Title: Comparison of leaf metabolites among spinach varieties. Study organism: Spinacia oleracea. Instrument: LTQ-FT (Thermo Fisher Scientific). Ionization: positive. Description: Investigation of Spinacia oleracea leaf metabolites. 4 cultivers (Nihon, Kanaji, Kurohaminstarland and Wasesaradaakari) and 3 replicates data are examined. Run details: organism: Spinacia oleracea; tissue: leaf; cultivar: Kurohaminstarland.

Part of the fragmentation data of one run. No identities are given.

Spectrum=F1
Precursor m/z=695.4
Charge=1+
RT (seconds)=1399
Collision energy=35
285.3   217
313.2   195
322.0   430
373.3   347
393.2   182
429.2   543
473.2   198
501.7   194
509.9   448
532.4   211
537.6   236
538.2   767
553.5   664
631.2   310
645.3   695
659.2   1000
663.0   485
677.3   922

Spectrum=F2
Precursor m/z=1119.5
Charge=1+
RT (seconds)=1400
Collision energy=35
591.3   86
702.8   640
778.3   230
899.4   138
958.0   286
999.1   1000
1067.0   353

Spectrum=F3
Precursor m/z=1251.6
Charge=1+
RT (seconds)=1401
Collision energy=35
912.4   1000
927.3   919

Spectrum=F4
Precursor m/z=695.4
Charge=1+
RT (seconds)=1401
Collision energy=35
284.9   126
321.1   140
373.1   165
411.3   222
429.2   102
447.2   167
538.0   1000
549.7   80
614.5   126
627.4   87
645.4   146
649.3   91
651.4   228
659.0   413
663.2   239
667.1   313
677.3   435
683.8   179

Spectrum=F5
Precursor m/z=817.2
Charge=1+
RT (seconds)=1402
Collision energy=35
286.2   23
309.2   300
317.2   25
332.1   113
347.2   1000
389.4   35
413.3   28
470.9   44
491.2   28
635.2   20
708.3   21
743.6   44
751.7   24
792.0   88

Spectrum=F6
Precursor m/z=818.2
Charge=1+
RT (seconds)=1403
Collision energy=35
333.1   75
347.1   120
348.1   158
455.0   70
472.2   117
571.2   68
642.3   191
665.9   198
673.7   96
679.8   550
687.8   80
722.4   314
736.4   836
777.8   765
786.4   1000
787.4   73
800.6   158
801.4   150

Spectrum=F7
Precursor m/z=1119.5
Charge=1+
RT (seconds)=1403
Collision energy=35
583.1   132
812.5   326
839.0   1000
909.0   344
935.9   528
1004.5   650
1101.7   508

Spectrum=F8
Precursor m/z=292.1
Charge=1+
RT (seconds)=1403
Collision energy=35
131.3   23
189.2   39
230.2   26
245.3   29
246.1   235
248.2   44
274.1   1000

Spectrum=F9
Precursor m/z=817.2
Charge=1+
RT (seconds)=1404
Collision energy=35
289.1   25
290.7   35
309.1   348
331.9   138
347.1   1000
389.0   90
440.1   23
464.8   21
491.2   53
508.9   29
687.1   50
729.5   30
760.4   23
785.2   31
789.8   46
794.8   64
798.7   26
800.3   43

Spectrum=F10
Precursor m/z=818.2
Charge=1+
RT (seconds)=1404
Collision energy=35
308.2   101
309.2   74
347.1   202
348.0   180
472.3   74
665.9   112
679.9   524
687.7   211
723.2   96
727.7   70
736.3   754
743.3   124
744.4   181
777.7   413
786.5   1000
801.1   110
801.7   85
808.7   94

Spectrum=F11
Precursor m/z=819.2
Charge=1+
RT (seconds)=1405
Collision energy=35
347.2   71
667.1   70
671.3   78
680.0   487
681.0   73
688.1   108
722.6   209
723.5   80
736.6   772
737.5   154
744.4   159
745.4   80
777.7   391
778.6   152
786.6   1000
787.6   219
792.8   72
801.2   254

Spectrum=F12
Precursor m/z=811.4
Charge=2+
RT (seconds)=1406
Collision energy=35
308.1   43
666.2   106
666.9   49
679.9   191
680.6   533
722.9   168
728.0   59
736.8   1000
737.5   319
788.5   241
794.0   74
802.1   42
1065.5   52
1066.4   67
1164.7   108
1165.5   193
1166.5   57
1222.5   87

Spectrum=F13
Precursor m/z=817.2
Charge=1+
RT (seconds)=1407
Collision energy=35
273.2   49
289.2   25
291.3   43
309.2   314
331.6   69
332.3   165
347.1   1000
377.5   30
440.3   30
509.2   29
552.8   29
637.1   54
640.4   40
655.1   39
743.3   84
767.0   41
785.1   76
799.1   54

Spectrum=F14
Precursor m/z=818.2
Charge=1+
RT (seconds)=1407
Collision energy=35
308.2   62
347.1   82
348.2   113
472.2   76
494.2   59
571.3   66
679.8   320
687.5   86
716.4   76
722.5   147
736.3   458
737.0   135
743.2   86
744.5   142
777.8   489
786.4   1000
800.6   298
801.4   86

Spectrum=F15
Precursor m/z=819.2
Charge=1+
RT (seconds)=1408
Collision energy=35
308.2   49
666.2   139
680.1   575
680.9   125
688.1   123
722.7   178
730.2   65
736.6   702
737.5   129
745.0   132
777.4   113
778.2   307
778.9   102
786.7   1000
787.4   140
796.3   70
800.8   67
801.6   184

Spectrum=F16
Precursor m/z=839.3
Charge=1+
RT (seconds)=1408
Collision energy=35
349.2   43
493.1   1000
494.2   114
595.4   26
618.9   27
640.0   31
650.1   35
658.9   43
660.6   35
665.8   120
675.1   60
677.2   47
777.5   54
807.2   80
811.2   77
818.0   65
821.2   128
825.3   31

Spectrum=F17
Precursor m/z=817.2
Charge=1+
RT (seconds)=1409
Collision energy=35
265.2   37
309.1   501
332.0   177
347.1   1000
381.2   37
470.6   86
496.4   60
508.7   63
588.1   58
655.1   51
666.3   78
686.7   81
719.0   70
728.4   38
729.5   61
742.1   73
743.4   132
799.3   155

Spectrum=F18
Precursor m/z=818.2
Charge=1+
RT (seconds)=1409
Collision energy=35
310.2   98
348.2   130
472.3   94
554.2   59
642.4   108
665.9   102
679.7   170
680.4   164
736.2   662
743.6   100
744.4   101
777.8   471
779.3   103
786.3   1000
787.0   123
790.8   98
795.8   56
800.7   307

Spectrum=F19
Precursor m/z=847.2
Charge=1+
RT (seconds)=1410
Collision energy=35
339.1   337
347.2   1000
440.3   283
509.3   433
522.3   295
667.3   340
685.2   250
700.6   408
716.2   236
718.0   284
737.2   480
757.1   493
772.4   471
808.9   915
810.9   236
815.4   274
828.6   620
831.6   483

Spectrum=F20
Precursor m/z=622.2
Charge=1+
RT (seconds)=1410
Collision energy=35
177.1   220
285.1   26
374.1   1000

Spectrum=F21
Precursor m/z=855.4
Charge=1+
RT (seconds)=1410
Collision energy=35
275.2   47
395.3   55
413.0   66
430.7   187
431.4   98
603.3   62
661.0   135
675.1   82
677.0   48
679.1   1000
693.1   205
725.9   48
773.9   59
800.2   83
804.7   44
819.3   132
822.9   66
836.9   214

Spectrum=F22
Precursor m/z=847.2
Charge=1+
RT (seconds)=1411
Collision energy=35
339.0   423
347.2   1000
389.1   174
445.6   91
565.5   102
566.4   147
667.2   158
681.4   163
684.6   386
685.5   77
738.4   132
772.2   209
794.2   88
795.2   203
814.3   155
828.1   105
828.9   125
831.4   473

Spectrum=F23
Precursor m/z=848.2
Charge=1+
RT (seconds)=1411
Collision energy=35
333.0   155
347.2   491
348.2   358
581.3   150
582.2   170
620.4   139
647.1   144
667.3   314
668.1   156
672.2   424
686.2   754
788.0   139
804.3   339
807.3   485
809.2   364
811.3   150
814.2   396
830.2   1000

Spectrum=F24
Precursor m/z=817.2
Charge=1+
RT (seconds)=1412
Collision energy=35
309.0   377
339.2   117
347.1   1000
437.9   127
642.4   153
648.1   166
687.1   373
712.9   165
727.1   356
728.2   130
743.3   126
744.2   123
767.1   143
778.6   130
785.6   377
799.4   273
801.4   263
808.2   132

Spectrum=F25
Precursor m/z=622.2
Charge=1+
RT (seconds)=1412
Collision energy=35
177.2   185
285.0   22
374.1   1000

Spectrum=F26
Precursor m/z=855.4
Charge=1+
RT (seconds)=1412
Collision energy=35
285.3   164
395.3   209
413.4   221
431.3   816
550.4   39
613.6   53
616.9   37
619.2   62
657.4   42
679.2   1000
693.2   70
709.5   49
738.6   31
768.1   46
813.8   50
819.3   57
823.1   31
837.3   104

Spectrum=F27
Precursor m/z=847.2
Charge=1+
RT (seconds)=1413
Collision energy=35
339.0   811
347.1   740
389.5   383
437.1   181
443.2   325
491.1   1000
509.3   289
522.4   219
523.0   192
551.1   339
667.3   195
670.7   331
685.2   568
725.8   327
761.4   320
806.5   227
815.1   498
829.0   210

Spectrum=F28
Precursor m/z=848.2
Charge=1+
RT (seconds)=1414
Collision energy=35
332.1   213
339.2   506
340.1   204
347.1   1000
348.2   351
389.1   205
492.1   280
509.0   110
510.2   123
666.2   145
668.2   118
686.2   103
716.5   70
759.2   76
823.5   494
829.0   88
830.1   120
831.4   172

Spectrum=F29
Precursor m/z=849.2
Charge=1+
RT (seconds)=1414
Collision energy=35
403.5   244
407.3   214
492.2   241
503.1   399
510.2   668
536.1   317
552.1   200
567.6   295
646.5   404
668.1   414
686.3   274
687.4   854
727.8   354
750.3   1000
788.1   942
813.1   527
830.6   478
837.0   939

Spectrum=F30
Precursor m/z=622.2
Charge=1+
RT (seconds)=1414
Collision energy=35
177.2   218
285.2   40
374.0   1000

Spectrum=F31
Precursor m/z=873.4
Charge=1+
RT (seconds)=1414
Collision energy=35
339.2   266
525.2   192
534.1   272
572.2   164
580.5   241
622.5   137
627.2   501
662.2   144
675.1   130
710.6   367
729.7   184
793.8   152
801.6   198
823.1   238
824.4   138
828.4   249
855.0   1000
856.1   282

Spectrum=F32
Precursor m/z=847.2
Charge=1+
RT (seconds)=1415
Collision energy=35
339.1   281
344.0   216
347.0   466
389.0   1000
480.2   673
540.2   250
639.3   232
653.6   516
671.5   480
672.4   331
685.2   549
702.8   385
759.1   337
771.8   583
803.4   507
810.3   412
829.1   321
837.5   625

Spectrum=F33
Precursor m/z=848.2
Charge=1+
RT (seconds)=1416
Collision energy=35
316.4   180
332.0   215
333.0   190
338.9   593
339.8   201
347.1   1000
348.1   760
389.1   198
390.2   131
491.9   102
509.1   90
510.2   191
666.9   160
686.1   150
751.4   94
829.2   252
830.3   199
832.4   104

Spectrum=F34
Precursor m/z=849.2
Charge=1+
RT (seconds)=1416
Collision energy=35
253.0   476
277.3   691
325.0   434
347.4   439
348.2   374
425.0   464
467.2   228
552.6   226
634.4   564
641.8   217
658.1   189
668.6   323
673.3   220
687.0   184
728.5   238
803.7   226
831.4   1000
832.1   189

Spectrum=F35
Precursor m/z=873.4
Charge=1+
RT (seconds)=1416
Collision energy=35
353.4   258
387.1   280
413.0   299
439.3   485
443.5   292
599.1   682
621.4   201
647.2   216
661.5   287
709.4   242
711.4   810
744.3   273
790.5   248
807.2   735
820.7   1000
833.1   420
837.1   636
854.9   688

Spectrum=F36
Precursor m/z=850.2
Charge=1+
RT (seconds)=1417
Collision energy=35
335.0   562
347.2   691
348.2   900
444.3   243
470.3   1000
611.8   180
656.5   389
688.4   241
733.4   267
737.8   804
777.0   195
799.7   676
802.4   555
806.0   688
806.7   794
818.5   281
822.3   232
832.3   231

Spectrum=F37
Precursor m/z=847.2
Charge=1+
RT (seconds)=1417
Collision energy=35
332.3   356
347.3   268
389.2   370
413.2   175
491.2   1000
509.0   368
564.9   318
643.3   246
673.0   298
731.7   223
754.6   472
759.3   672
773.3   133
782.9   187
810.3   135
815.2   48
829.2   422

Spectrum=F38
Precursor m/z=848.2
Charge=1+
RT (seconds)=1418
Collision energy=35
332.2   101
333.3   133
339.1   583
340.1   255
347.1   1000
348.1   424
359.3   100
389.1   240
492.2   96
668.2   295
675.7   102
682.0   126
758.1   111
810.2   105
812.3   108
814.1   107
829.3   156
830.0   157

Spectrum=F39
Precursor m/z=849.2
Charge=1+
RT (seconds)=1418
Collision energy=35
348.0   1000
377.4   453
431.2   276
467.5   600
581.1   375
656.2   449
673.0   117
685.2   234
686.8   368
773.3   197
775.6   220
781.2   109
789.3   465
799.5   629
815.4   83
831.1   645

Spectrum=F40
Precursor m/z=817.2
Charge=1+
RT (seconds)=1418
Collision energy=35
257.1   21
309.1   150
313.8   28
331.0   55
332.2   146
339.2   23
347.2   1000
389.1   31
471.2   27
509.1   53
655.2   40
743.3   56
744.6   24
799.1   31

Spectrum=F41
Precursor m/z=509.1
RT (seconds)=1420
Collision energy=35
333.0   776
347.1   1000

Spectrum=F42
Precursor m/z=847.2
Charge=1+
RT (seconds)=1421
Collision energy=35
332.1   76
339.1   810
347.2   1000
389.1   132
413.2   83
491.2   169
500.8   59
509.2   117
685.2   178
694.7   86
728.2   62
756.6   85
772.8   79
789.1   80
795.4   73
827.8   74
828.9   212
830.0   128

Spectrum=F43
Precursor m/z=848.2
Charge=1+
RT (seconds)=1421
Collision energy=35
331.9   63
339.1   396
347.2   1000
348.1   557
356.0   171
431.2   647
492.4   29
530.1   152
682.9   454
686.2   321
695.5   234
728.0   67
766.7   147
809.0   596
811.0   179
830.2   78

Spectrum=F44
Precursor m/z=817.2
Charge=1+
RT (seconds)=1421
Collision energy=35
309.1   310
317.2   35
332.0   219
347.2   1000
389.3   36
391.2   25
391.9   25
460.3   25
491.2   35
508.8   44
637.2   24
655.2   26
686.8   24
709.3   26
758.1   29

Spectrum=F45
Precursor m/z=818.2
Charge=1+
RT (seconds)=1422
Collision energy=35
309.4   223
310.1   127
332.2   124
333.2   129
347.2   1000
348.1   589
510.1   87
665.9   268
669.7   92
679.7   715
690.4   120
736.4   486
743.1   127
744.5   93
777.2   157
777.9   479
786.4   927
801.4   259

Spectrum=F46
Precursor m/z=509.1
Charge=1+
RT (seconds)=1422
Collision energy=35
333.1   1000
347.1   590

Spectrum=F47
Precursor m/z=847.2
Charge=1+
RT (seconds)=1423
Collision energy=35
261.0   33
328.2   99
332.2   137
339.2   320
347.1   1000
389.1   145
405.2   71
491.2   73
508.6   79
517.9   42
670.5   45
685.1   113
713.8   48
717.0   60
787.2   71
815.4   40
824.4   72
829.3   125

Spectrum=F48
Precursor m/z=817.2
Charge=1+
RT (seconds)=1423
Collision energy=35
309.1   279
317.1   24
331.0   21
332.2   97
347.2   1000
389.1   25
391.6   32
509.0   48
623.9   24
637.4   28
655.4   24
670.5   22
697.4   22
781.3   30
782.7   42
799.0   58
799.7   37

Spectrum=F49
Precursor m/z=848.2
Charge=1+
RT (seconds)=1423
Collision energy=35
286.1   368
338.5   311
347.1   826
348.3   599
381.0   215
412.9   237
473.0   312
492.3   460
523.6   324
569.1   246
688.7   262
732.2   1000
733.8   247
741.2   430
785.4   215
787.6   325
831.0   251
832.3   375

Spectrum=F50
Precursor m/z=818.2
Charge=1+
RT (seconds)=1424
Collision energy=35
308.3   56
309.1   46
347.2   209
348.2   257
380.3   86
390.1   54
541.2   50
571.3   47
656.5   71
672.6   52
679.8   246
686.9   47
688.1   47
736.3   332
744.4   144
777.8   159
786.4   1000
800.6   180

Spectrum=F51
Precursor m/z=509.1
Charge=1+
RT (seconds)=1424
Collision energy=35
333.1   1000
347.1   331

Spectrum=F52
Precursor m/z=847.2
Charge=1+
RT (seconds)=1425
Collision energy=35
301.2   24
303.1   38
332.2   62
338.9   259
346.0   27
347.1   1000
389.1   153
394.0   43
491.2   69
500.9   36
509.1   71
611.4   65
684.9   66
748.3   25
797.6   51
815.2   27

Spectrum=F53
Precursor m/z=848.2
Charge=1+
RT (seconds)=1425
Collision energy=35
339.0   466
340.1   435
347.1   1000
348.1   744
389.1   221
390.4   157
424.2   208
491.1   160
512.1   234
566.5   198
582.5   188
674.3   130
717.0   170
742.5   165
783.1   326
792.0   174
794.1   175
830.2   436

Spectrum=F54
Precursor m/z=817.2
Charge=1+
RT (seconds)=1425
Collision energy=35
255.3   140
291.2   62
309.0   115
331.0   174
332.0   190
347.0   1000
376.3   147
391.1   354
391.8   150
393.3   98
508.5   115
640.9   56
743.0   156
744.0   65
788.1   111
798.3   237
799.4   207
802.1   364

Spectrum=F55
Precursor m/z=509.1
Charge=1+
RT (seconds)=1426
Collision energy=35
333.1   1000
347.1   564

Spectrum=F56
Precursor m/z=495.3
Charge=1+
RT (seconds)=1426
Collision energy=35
303.3   163
321.4   24
333.1   851
371.3   283
373.3   28
374.7   25
404.7   23
429.0   21
435.4   23
441.3   95
451.3   29
459.3   1000
477.1   281

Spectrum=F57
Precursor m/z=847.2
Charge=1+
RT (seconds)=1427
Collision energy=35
331.9   88
338.9   183
339.6   31
347.1   1000
389.1   116
405.3   24
413.2   57
451.3   53
500.9   41
509.1   168
667.4   36
671.1   39
680.4   50
685.4   72
716.3   55
727.6   36
772.0   23
828.8   159

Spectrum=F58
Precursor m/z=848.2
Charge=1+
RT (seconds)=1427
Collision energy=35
289.9   60
317.3   77
324.0   53
332.0   152
339.1   255
340.2   243
347.1   1000
348.1   745
357.1   47
389.9   299
491.0   178
510.2   304
566.1   51
645.7   82
668.2   62
685.8   104
723.3   45
830.0   88

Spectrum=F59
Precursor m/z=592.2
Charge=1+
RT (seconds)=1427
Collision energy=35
177.1   231
344.1   1000
416.1   32

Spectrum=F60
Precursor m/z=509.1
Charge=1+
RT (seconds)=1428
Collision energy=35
333.1   633
347.1   1000

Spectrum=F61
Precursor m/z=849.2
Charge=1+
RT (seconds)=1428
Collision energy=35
341.4   344
348.2   1000
348.8   167
390.0   366
457.0   399
467.4   330
485.3   240
501.3   223
527.7   160
629.1   262
634.0   262
673.4   843
681.2   596
686.6   248
704.2   382
711.4   297
735.1   334
774.3   359

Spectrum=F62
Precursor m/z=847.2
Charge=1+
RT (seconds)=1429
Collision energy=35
321.3   82
332.1   123
339.1   197
347.1   1000
389.2   209
394.2   137
423.4   101
492.4   57
509.1   62
517.8   73
680.2   74
684.8   111
685.6   70
701.8   64
772.4   83
815.4   223
829.1   167
829.8   96

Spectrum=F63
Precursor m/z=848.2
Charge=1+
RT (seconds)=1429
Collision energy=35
315.2   249
321.1   313
324.2   452
347.1   1000
348.3   384
390.5   474
510.3   516
518.1   341
588.3   348
636.1   384
671.9   799
685.1   236
750.3   362
794.1   496
804.4   814
811.4   514
816.4   663
829.7   234

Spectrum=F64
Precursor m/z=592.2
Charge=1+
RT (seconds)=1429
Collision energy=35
177.2   286
344.1   1000
416.3   27

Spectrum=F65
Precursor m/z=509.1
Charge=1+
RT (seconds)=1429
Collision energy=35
333.1   335
347.1   1000

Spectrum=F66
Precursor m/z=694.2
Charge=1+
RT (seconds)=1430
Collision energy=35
256.2   101
311.3   233
321.1   265
356.4   92
358.2   120
361.8   140
369.2   105
409.2   124
428.4   180
444.2   149
446.2   267
484.6   136
594.4   84
625.8   229
644.1   141
658.3   1000
662.2   592
676.1   954

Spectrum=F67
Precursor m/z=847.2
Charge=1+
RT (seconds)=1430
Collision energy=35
339.1   369
340.2   169
347.2   1000
368.9   102
509.2   108
513.2   337
517.9   345
595.3   186
634.2   137
675.8   343
680.3   276
685.0   950
726.9   102
761.1   125
800.5   135
815.2   136
829.3   309
833.1   164

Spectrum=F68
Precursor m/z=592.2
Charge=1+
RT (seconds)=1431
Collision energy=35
177.1   278
344.2   1000
416.3   39

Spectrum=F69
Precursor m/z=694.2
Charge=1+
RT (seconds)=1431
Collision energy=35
213.0   66
264.2   58
309.4   63
320.9   211
383.7   57
415.2   52
446.3   125
466.7   125
474.9   89
485.2   119
530.3   88
596.1   59
626.5   55
632.7   207
644.1   81
658.2   146
662.1   163
676.1   1000

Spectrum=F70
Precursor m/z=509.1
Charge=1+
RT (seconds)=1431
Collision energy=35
333.1   355
347.1   1000

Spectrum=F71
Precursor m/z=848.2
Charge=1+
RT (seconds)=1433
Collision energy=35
339.5   243
340.2   215
347.0   297
347.9   68
366.5   598
395.5   208
473.2   260
509.1   209
525.9   136
538.5   423
638.8   227
654.4   124
656.2   62
672.3   515
681.5   309
816.3   170
829.3   179
830.1   1000

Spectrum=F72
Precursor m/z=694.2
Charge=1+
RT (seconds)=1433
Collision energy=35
287.1   95
294.1   136
311.1   116
411.2   80
428.2   195
446.0   179
474.0   112
475.1   189
484.5   97
485.4   128
488.0   100
496.1   111
517.4   196
604.6   86
618.5   122
658.1   176
662.0   345
676.2   1000

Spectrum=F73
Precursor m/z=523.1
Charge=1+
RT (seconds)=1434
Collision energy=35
347.1   1000

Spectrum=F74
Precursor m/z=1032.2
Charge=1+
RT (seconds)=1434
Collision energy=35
449.2   382
580.1   535
642.2   716
798.2   1000
874.4   285
